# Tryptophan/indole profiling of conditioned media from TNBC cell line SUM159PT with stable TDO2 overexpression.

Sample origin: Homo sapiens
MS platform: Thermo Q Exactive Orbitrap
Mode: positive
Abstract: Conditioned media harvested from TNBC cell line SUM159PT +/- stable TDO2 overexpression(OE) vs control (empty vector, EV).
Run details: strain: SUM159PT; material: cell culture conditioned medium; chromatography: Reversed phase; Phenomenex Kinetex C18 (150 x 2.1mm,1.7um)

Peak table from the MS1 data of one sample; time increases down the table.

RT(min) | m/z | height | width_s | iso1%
0.66 | 104.112 | 2.1e5 | 4 | -
0.66 | 370.175 | 1.6e5 | 3 | -
0.66 | 558.987 | 1.1e5 | 2 | -
0.66 | 249.983 | 1.0e5 | 2 | -
0.66 | 115.069 | 9.8e4 | 3 | -
0.66 | 233.063 | 8.1e4 | 3 | -
0.66 | 614.950 | 7.8e4 | 2 | -
0.66 | 386.158 | 7.5e4 | 2 | -
0.66 | 221.186 | 6.7e4 | 2 | -
0.66 | 394.898 | 6.7e4 | 2 | -
0.66 | 404.031 | 4.5e4 | 2 | -
0.66 | 501.029 | 2.2e5 | 2 | -
0.66 | 625.185 | 1.6e5 | 3 | -
0.66 | 203.044 | 1.4e5 | 2 | -
0.66 | 200.906 | 1.4e5 | 4 | -
0.66 | 263.026 | 1.0e5 | 2 | -
0.66 | 440.925 | 9.3e4 | 2 | -
0.66 | 372.087 | 9.2e4 | 2 | -
0.66 | 124.937 | 7.2e4 | 5 | -
0.66 | 198.085 | 6.9e4 | 2 | -
0.66 | 202.227 | 6.7e4 | 7 | -
0.66 | 333.964 | 6.6e4 | 2 | -
0.66 | 374.146 | 5.6e4 | 1 | -
0.66 | 641.050 | 5.5e4 | 2 | -
0.66 | 342.847 | 4.8e4 | 2 | -
0.67 | 85.028 | 5.4e5 | 3 | -
0.67 | 380.969 | 3.9e5 | 3 | -
0.67 | 147.117 | 3.5e5 | 2 | -
0.67 | 170.042 | 3.4e5 | 4 | -
0.67 | 127.039 | 2.9e5 | 3 | -
0.67 | 441.074 | 2.0e5 | 3 | -
0.67 | 97.028 | 2.0e5 | 3 | -
0.67 | 247.059 | 1.4e5 | 2 | -
0.67 | 382.966 | 1.3e5 | 2 | -
0.67 | 438.928 | 1.2e5 | 3 | -
0.67 | 292.155 | 8.8e4 | 3 | -
0.67 | 76.076 | 8.6e4 | 2 | -
0.67 | 561.032 | 7.7e4 | 2 | -
0.67 | 310.998 | 7.4e4 | 2 | -
0.67 | 204.140 | 6.6e4 | 2 | -
0.67 | 443.071 | 6.6e4 | 2 | -
0.67 | 543.022 | 5.8e4 | 3 | -
0.67 | 183.974 | 5.0e4 | 5 | -
0.67 | 127.075 | 3.7e4 | 2 | -
0.67 | 136.048 | 4.6e5 | 2 | -
0.67 | 325.112 | 4.6e5 | 3 | 14
0.67 | 145.049 | 4.5e5 | 3 | -
0.67 | 261.036 | 4.4e5 | 3 | -
0.67 | 220.634 | 2.7e5 | 2 | -
0.67 | 485.063 | 2.2e5 | 2 | -
0.67 | 183.086 | 1.5e5 | 3 | -
0.67 | 227.124 | 1.5e5 | 2 | -
0.67 | 359.064 | 1.2e5 | 4 | -
0.67 | 204.086 | 1.0e5 | 3 | -
0.67 | 121.072 | 8.8e4 | 3 | -
0.67 | 205.081 | 6.8e4 | 2 | -
0.67 | 219.047 | 6.7e4 | 4 | -
0.67 | 225.015 | 6.6e4 | 2 | -
0.67 | 102.066 | 6.4e4 | 2 | -
0.67 | 265.023 | 6.1e4 | 3 | -
0.67 | 501.005 | 5.9e4 | 2 | -
0.67 | 91.039 | 5.3e4 | 2 | -
0.67 | 316.111 | 5.1e4 | 2 | -
0.67 | 338.985 | 5.0e4 | 2 | -
0.67 | 283.263 | 4.0e4 | 13 | -
0.67 | 707.221 | 3.3e4 | 1 | -
0.68 | 163.060 | 3.4e5 | 3 | -
0.68 | 262.906 | 3.0e5 | 4 | -
0.68 | 343.123 | 2.8e5 | 3 | 16
0.68 | 360.149 | 1.2e5 | 4 | -
0.68 | 100.988 | 9.9e4 | 5 | -
0.68 | 320.865 | 9.1e4 | 4 | -
0.68 | 158.922 | 8.0e4 | 4 | -
0.68 | 229.129 | 7.4e4 | 2 | -
0.68 | 440.261 | 7.1e4 | 1 | -
0.68 | 116.995 | 6.5e4 | 3 | -
0.68 | 442.969 | 6.2e4 | 3 | -
0.68 | 235.092 | 5.3e4 | 2 | -
0.68 | 178.071 | 4.9e4 | 4 | -
0.68 | 69.034 | 4.4e4 | 3 | -
0.68 | 227.063 | 4.1e4 | 3 | -
0.68 | 182.048 | 3.9e4 | 1 | -
0.68 | 253.129 | 3.8e4 | 2 | -
0.68 | 79.042 | 3.7e4 | 11 | -
0.68 | 391.101 | 3.5e4 | 1 | -
0.68 | 420.987 | 3.3e4 | 2 | -
0.68 | 138.052 | 4.3e5 | 3 | -
0.68 | 159.051 | 1.7e5 | 3 | -
0.68 | 129.066 | 1.6e5 | 4 | -
0.68 | 198.097 | 1.3e5 | 3 | -
0.68 | 427.094 | 1.2e5 | 4 | -
0.68 | 214.051 | 1.1e5 | 5 | -
0.68 | 117.067 | 9.4e4 | 3 | -
0.68 | 154.058 | 6.0e4 | 3 | -
0.68 | 180.086 | 5.5e4 | 2 | -
0.68 | 160.097 | 4.1e4 | 4 | -
0.68 | 382.865 | 3.9e4 | 3 | -
0.69 | 196.961 | 2.4e4 | 5 | -
0.70 | 519.100 | 9.3e4 | 3 | -
0.70 | 138.055 | 6.5e4 | 3 | -
0.70 | 240.924 | 5.8e4 | 3 | -
0.70 | 310.112 | 5.2e4 | 3 | -
0.70 | 181.033 | 5.2e4 | 3 | -
0.70 | 449.076 | 4.9e4 | 3 | -
0.70 | 69.070 | 2.5e4 | 6 | -
0.70 | 123.080 | 2.3e4 | 4 | -
0.70 | 102.128 | 2.6e5 | 7 | -
0.70 | 141.066 | 2.0e5 | 5 | -
0.70 | 415.032 | 1.0e5 | 3 | -
0.70 | 120.966 | 9.9e4 | 4 | -
0.70 | 437.014 | 8.8e4 | 3 | -
0.70 | 219.097 | 7.4e4 | 4 | -
0.70 | 201.087 | 5.3e4 | 5 | -
0.70 | 162.076 | 4.6e4 | 3 | -
0.70 | 541.082 | 3.9e4 | 3 | -
0.70 | 271.089 | 3.1e4 | 3 | -
0.70 | 332.094 | 3.1e4 | 4 | -
0.70 | 480.978 | 2.8e4 | 2 | -
0.71 | 361.019 | 2.1e5 | 3 | 9
0.71 | 74.096 | 1.4e5 | 5 | -
0.71 | 139.050 | 1.2e5 | 2 | -
0.71 | 148.133 | 1.1e5 | 3 | -
0.71 | 274.187 | 6.6e4 | 3 | -
0.71 | 381.985 | 5.9e4 | 4 | -
0.71 | 231.133 | 4.8e4 | 2 | -
0.71 | 458.996 | 4.4e4 | 3 | -
0.71 | 127.075 | 4.1e4 | 5 | -
0.71 | 418.978 | 4.0e4 | 3 | -
0.71 | 134.027 | 3.2e4 | 4 | -
0.71 | 223.034 | 3.0e4 | 3 | -
0.71 | 121.053 | 2.4e4 | 3 | -
0.71 | 476.936 | 2.1e4 | 2 | -
0.71 | 367.991 | 8.7e4 | 9 | -
0.71 | 241.079 | 4.2e4 | 4 | -
0.71 | 201.052 | 3.6e4 | 3 | -
0.71 | 162.050 | 3.1e4 | 5 | -
0.71 | 110.071 | 2.6e4 | 10 | -
0.72 | 356.164 | 3.1e4 | 3 | -
0.72 | 383.982 | 2.1e4 | 2 | -
0.73 | 192.159 | 2.3e5 | 2 | -
0.73 | 142.086 | 9.8e4 | 4 | -
0.73 | 158.117 | 8.4e4 | 2 | -
0.73 | 189.073 | 3.9e4 | 5 | -
0.73 | 194.096 | 3.9e4 | 7 | -
0.73 | 403.967 | 2.6e4 | 5 | -
0.73 | 159.063 | 3.4e5 | 4 | -
0.73 | 171.076 | 2.6e5 | 3 | -
0.73 | 137.081 | 2.1e5 | 5 | -
0.73 | 84.056 | 1.1e5 | 67 | -
0.73 | 261.995 | 1.0e5 | 6 | -
0.73 | 119.070 | 9.3e4 | 6 | -
0.73 | 249.107 | 8.5e4 | 5 | -
0.73 | 280.006 | 8.0e4 | 5 | -
0.73 | 228.097 | 7.2e4 | 3 | -
0.73 | 252.011 | 5.4e4 | 5 | -
0.73 | 116.107 | 5.3e4 | 11 | -
0.73 | 85.084 | 5.0e4 | 13 | -
0.73 | 89.060 | 5.0e4 | 12 | -
0.73 | 145.108 | 4.9e4 | 3 | -
0.73 | 197.089 | 4.8e4 | 6 | -
0.73 | 389.972 | 4.5e4 | 6 | -
0.73 | 170.117 | 3.7e4 | 2 | -
0.73 | 145.134 | 2.8e4 | 2 | -
0.73 | 199.180 | 2.4e4 | 10 | -
0.73 | 187.057 | 2.4e4 | 4 | -
0.73 | 283.977 | 2.3e4 | 3 | -
0.73 | 218.222 | 2.3e4 | 3 | -
0.74 | 255.145 | 4.0e5 | 4 | 10
0.74 | 242.077 | 1.1e5 | 3 | -
0.74 | 303.022 | 5.8e4 | 5 | -
0.74 | 218.124 | 4.7e4 | 3 | -
0.74 | 275.027 | 2.3e4 | 4 | -
0.75 | 246.090 | 4.9e4 | 3 | -
0.75 | 277.127 | 3.1e4 | 4 | -
0.75 | 175.108 | 1.7e5 | 3 | -
0.75 | 173.916 | 3.3e4 | 5 | -
0.75 | 299.084 | 2.9e4 | 4 | -
0.75 | 175.913 | 2.6e4 | 4 | -
0.75 | 112.076 | 2.5e4 | 9 | -
0.75 | 189.888 | 2.2e4 | 6 | -
0.75 | 128.107 | 2.1e4 | 2 | -
0.75 | 206.820 | 2.1e4 | 2 | -
0.75 | 157.948 | 2.0e4 | 5 | -
0.75 | 97.065 | 1.8e4 | 5 | -
0.76 | 272.171 | 1.2e5 | 2 | -
0.76 | 277.103 | 8.1e4 | 4 | -
0.76 | 140.082 | 5.0e4 | 11 | -
0.76 | 126.103 | 4.7e4 | 8 | -
0.76 | 114.073 | 4.6e4 | 13 | -
0.76 | 252.120 | 3.9e4 | 13 | -
0.76 | 159.017 | 2.4e4 | 6 | -
0.76 | 128.118 | 2.2e4 | 7 | -
0.76 | 192.845 | 2.1e4 | 4 | -
0.76 | 107.967 | 2.1e4 | 3 | -
0.77 | 284.163 | 1.4e5 | 5 | -
0.77 | 202.082 | 4.9e4 | 4 | -
0.77 | 103.086 | 3.9e4 | 11 | -
0.77 | 164.921 | 3.3e4 | 6 | -
0.77 | 161.005 | 3.1e4 | 5 | -
0.77 | 261.107 | 2.7e4 | 2 | -
0.77 | 166.943 | 2.5e4 | 8 | -
0.77 | 111.092 | 2.4e4 | 8 | -
0.77 | 198.010 | 2.3e4 | 5 | -
0.77 | 133.968 | 2.3e4 | 5 | -
0.77 | 136.590 | 2.2e4 | 2 | -
0.77 | 135.121 | 2.0e4 | 4 | -
0.77 | 129.091 | 2.0e4 | 4 | -
0.77 | 168.961 | 2.0e4 | 2 | -
0.77 | 86.084 | 1.9e4 | 7 | -
0.77 | 214.942 | 1.8e4 | 3 | -
0.77 | 208.817 | 1.7e4 | 2 | -
0.77 | 258.933 | 1.6e4 | 2 | -
0.77 | 231.874 | 1.6e4 | 2 | -
0.77 | 235.169 | 1.5e4 | 5 | -
0.77 | 74.060 | 5.0e5 | 14 | -
0.77 | 173.092 | 8.5e4 | 3 | -
0.77 | 156.102 | 4.2e4 | 4 | -
0.77 | 180.950 | 3.1e4 | 11 | -
0.77 | 115.957 | 2.7e4 | 6 | -
0.77 | 100.087 | 2.4e4 | 10 | -
0.77 | 211.131 | 2.1e4 | 6 | -
0.77 | 148.080 | 2.0e4 | 2 | -
0.77 | 228.232 | 2.0e4 | 10 | -
0.77 | 85.051 | 1.7e4 | 2 | -
0.77 | 135.080 | 1.6e4 | 4 | -
0.78 | 220.794 | 2.2e5 | 2 | 23
0.78 | 330.687 | 1.7e5 | 2 | -
0.78 | 156.984 | 6.5e4 | 6 | -
0.78 | 99.013 | 6.0e4 | 2 | -
0.78 | 151.937 | 4.8e4 | 9 | -
0.78 | 194.117 | 3.6e4 | 7 | -
0.78 | 133.927 | 3.4e4 | 11 | -
0.78 | 293.025 | 3.4e4 | 8 | -
0.78 | 109.101 | 3.4e4 | 12 | -
0.78 | 158.081 | 3.0e4 | 11 | -
0.78 | 171.959 | 2.8e4 | 8 | -
0.78 | 254.110 | 2.4e4 | 2 | -
0.78 | 176.952 | 2.2e4 | 5 | -
0.78 | 158.981 | 2.2e4 | 4 | -
0.78 | 211.169 | 2.1e4 | 11 | -
0.78 | 191.956 | 2.1e4 | 8 | -
0.78 | 176.927 | 1.9e4 | 5 | -
0.78 | 171.138 | 1.8e4 | 8 | -
0.78 | 81.053 | 1.7e4 | 3 | -
0.78 | 185.153 | 1.7e4 | 6 | -
0.78 | 132.048 | 1.6e4 | 8 | -
0.78 | 180.964 | 1.6e4 | 4 | -
0.79 | 172.956 | 5.2e5 | 9 | 4
0.79 | 276.106 | 3.9e5 | 2 | 19
0.79 | 354.637 | 1.5e5 | 2 | -
0.79 | 162.998 | 1.3e5 | 7 | -
0.79 | 213.983 | 1.1e5 | 7 | -
0.79 | 190.993 | 9.9e4 | 7 | -
0.79 | 301.660 | 8.5e4 | 2 | -
0.79 | 189.959 | 6.0e4 | 7 | -
0.79 | 218.984 | 5.5e4 | 5 | -
0.79 | 141.006 | 4.7e4 | 9 | -
0.79 | 170.961 | 3.9e4 | 7 | -
0.79 | 182.947 | 3.1e4 | 8 | -
0.79 | 215.979 | 2.8e4 | 10 | -
0.79 | 208.039 | 2.8e4 | 7 | -
0.79 | 229.906 | 2.7e4 | 9 | -
0.79 | 96.044 | 2.4e4 | 9 | -
0.79 | 211.940 | 2.0e4 | 3 | -
0.79 | 166.086 | 2.0e4 | 3 | -
0.79 | 203.007 | 1.9e4 | 2 | -
0.79 | 198.001 | 1.7e4 | 5 | -
0.79 | 187.126 | 1.7e4 | 5 | -
0.79 | 143.040 | 4.7e5 | 7 | 4
0.79 | 204.134 | 3.7e5 | 2 | -
0.79 | 152.105 | 3.7e5 | 2 | -
0.79 | 131.930 | 1.2e5 | 12 | -
0.79 | 149.940 | 1.1e5 | 11 | -
0.79 | 303.202 | 1.1e5 | 2 | -
0.79 | 232.129 | 8.9e4 | 3 | -
0.79 | 199.029 | 7.5e4 | 7 | -
0.79 | 234.956 | 4.6e4 | 6 | -
0.79 | 100.024 | 4.4e4 | 4 | -
0.79 | 180.086 | 2.8e4 | 8 | -
0.79 | 126.022 | 2.4e4 | 2 | -
0.79 | 177.957 | 2.4e4 | 7 | -
0.79 | 131.053 | 2.1e4 | 4 | -
0.79 | 277.052 | 2.0e4 | 5 | -
0.79 | 164.067 | 2.0e4 | 4 | -
0.79 | 318.079 | 1.9e4 | 4 | -
0.79 | 301.032 | 1.7e4 | 2 | -
0.80 | 120.023 | 3.0e5 | 8 | -
0.80 | 299.036 | 9.7e4 | 2 | -
0.80 | 102.013 | 9.1e4 | 8 | -
0.80 | 171.034 | 6.3e4 | 7 | -
0.80 | 239.096 | 4.5e4 | 4 | -
0.80 | 167.998 | 4.3e4 | 6 | -
0.80 | 152.995 | 4.0e4 | 6 | -
0.80 | 195.968 | 3.3e4 | 8 | -
0.80 | 153.091 | 3.3e4 | 12 | -
0.80 | 689.210 | 2.7e4 | 2 | -
0.80 | 65.061 | 2.5e4 | 6 | -
0.80 | 158.986 | 2.2e4 | 6 | -
0.80 | 196.016 | 1.8e4 | 2 | -
0.80 | 124.041 | 1.4e4 | 5 | -
0.81 | 94.045 | 5.0e5 | 7 | -
0.81 | 122.547 | 2.0e5 | 5 | -
0.81 | 338.083 | 1.2e5 | 3 | -
0.81 | 118.122 | 9.2e4 | 3 | -
0.81 | 110.522 | 7.1e4 | 4 | -
0.81 | 94.545 | 4.5e4 | 6 | -
0.81 | 169.546 | 4.0e4 | 4 | -
0.81 | 94.547 | 2.9e4 | 6 | -
0.81 | 157.122 | 2.2e4 | 10 | -
0.81 | 183.138 | 1.8e4 | 4 | -
0.81 | 183.102 | 1.7e4 | 4 | -
0.81 | 278.123 | 6.9e4 | 3 | -
0.81 | 269.025 | 6.2e4 | 2 | -
0.81 | 109.022 | 5.9e4 | 7 | -
0.81 | 112.062 | 4.2e4 | 8 | -
0.81 | 100.011 | 2.7e4 | 6 | -
0.81 | 104.030 | 2.3e4 | 6 | -
0.82 | 111.039 | 3.3e5 | 6 | -
0.82 | 132.987 | 2.5e5 | 6 | -
0.82 | 102.535 | 8.7e4 | 6 | -
0.82 | 99.014 | 8.1e4 | 3 | -
0.82 | 203.114 | 7.9e4 | 2 | -
0.82 | 259.092 | 7.8e4 | 2 | -
0.82 | 98.014 | 7.5e4 | 7 | -
0.82 | 235.996 | 6.7e4 | 3 | -
0.82 | 138.986 | 5.7e4 | 7 | -
0.82 | 140.982 | 4.3e4 | 6 | -
0.82 | 132.004 | 3.3e4 | 6 | -
0.82 | 73.532 | 3.2e4 | 7 | -
0.82 | 151.096 | 2.3e4 | 9 | -
0.82 | 180.159 | 2.1e4 | 4 | -
0.82 | 195.099 | 1.8e4 | 5 | -
0.82 | 137.133 | 1.5e4 | 3 | -
0.83 | 158.961 | 5.6e5 | 7 | -
0.83 | 158.003 | 5.1e5 | 7 | -
0.83 | 75.055 | 3.7e5 | 59 | -
0.83 | 185.115 | 2.3e5 | 8 | -
0.83 | 186.956 | 2.1e5 | 6 | -
0.83 | 178.993 | 2.0e5 | 6 | -
0.83 | 199.988 | 2.0e5 | 7 | -
0.83 | 145.035 | 1.4e5 | 7 | -
0.83 | 176.013 | 9.5e4 | 6 | -
0.83 | 187.108 | 8.6e4 | 2 | -
0.83 | 176.972 | 8.5e4 | 6 | -
0.83 | 110.522 | 8.2e4 | 3 | -
0.83 | 97.514 | 8.2e4 | 6 | -
0.83 | 95.044 | 8.2e4 | 6 | -
0.83 | 83.536 | 7.1e4 | 7 | -
0.83 | 190.979 | 6.9e4 | 7 | -
0.83 | 200.013 | 6.9e4 | 4 | -
0.83 | 167.977 | 6.6e4 | 7 | -
0.83 | 111.984 | 6.1e4 | 6 | -
0.83 | 157.011 | 5.7e4 | 2 | -
0.83 | 156.991 | 5.6e4 | 7 | -
0.83 | 192.976 | 5.6e4 | 6 | -
0.83 | 195.993 | 5.1e4 | 7 | -
0.83 | 141.983 | 4.9e4 | 6 | -
0.83 | 119.082 | 4.7e4 | 12 | -
0.83 | 141.979 | 4.3e4 | 7 | -
0.83 | 172.018 | 4.3e4 | 4 | -
0.83 | 227.982 | 4.2e4 | 6 | -
0.83 | 301.141 | 4.2e4 | 6 | -
0.83 | 173.078 | 4.1e4 | 9 | -
0.83 | 84.960 | 4.1e4 | 7 | -
0.83 | 193.930 | 4.1e4 | 7 | -
0.83 | 77.999 | 4.0e4 | 6 | -
0.83 | 288.948 | 3.5e4 | 8 | -
0.83 | 229.974 | 3.4e4 | 2 | -
0.83 | 83.063 | 3.4e4 | 7 | -
0.83 | 91.050 | 3.3e4 | 6 | -
0.83 | 194.975 | 3.3e4 | 6 | -
0.83 | 116.002 | 3.3e4 | 7 | -
0.83 | 224.995 | 3.2e4 | 3 | -
0.83 | 156.966 | 3.1e4 | 6 | -
0.83 | 222.087 | 3.1e4 | 2 | -
0.83 | 141.051 | 3.0e4 | 6 | -
0.83 | 182.029 | 2.9e4 | 6 | -
0.83 | 111.519 | 2.8e4 | 6 | -
0.83 | 238.927 | 2.8e4 | 6 | -
0.83 | 125.038 | 2.8e4 | 6 | -
0.83 | 151.039 | 2.8e4 | 5 | -
0.83 | 164.136 | 2.8e4 | 10 | -
0.83 | 83.039 | 2.6e4 | 5 | -
0.83 | 143.107 | 2.6e4 | 10 | -
0.83 | 140.986 | 2.6e4 | 4 | -
0.83 | 207.985 | 2.6e4 | 8 | -
0.83 | 154.967 | 2.5e4 | 6 | -
0.83 | 214.002 | 2.4e4 | 2 | -
0.83 | 152.036 | 2.4e4 | 4 | -
0.83 | 69.070 | 2.1e4 | 4 | -
0.83 | 155.974 | 2.0e4 | 4 | -
0.83 | 129.979 | 2.0e4 | 5 | -
0.83 | 139.531 | 2.0e4 | 4 | -
0.83 | 121.072 | 1.8e4 | 3 | -
0.83 | 79.519 | 1.8e4 | 3 | -
0.83 | 213.185 | 1.7e4 | 8 | -
0.83 | 258.144 | 6.0e5 | 2 | -
0.83 | 82.537 | 4.8e5 | 7 | -
0.83 | 267.108 | 2.1e5 | 2 | -
0.83 | 170.117 | 2.1e5 | 2 | -
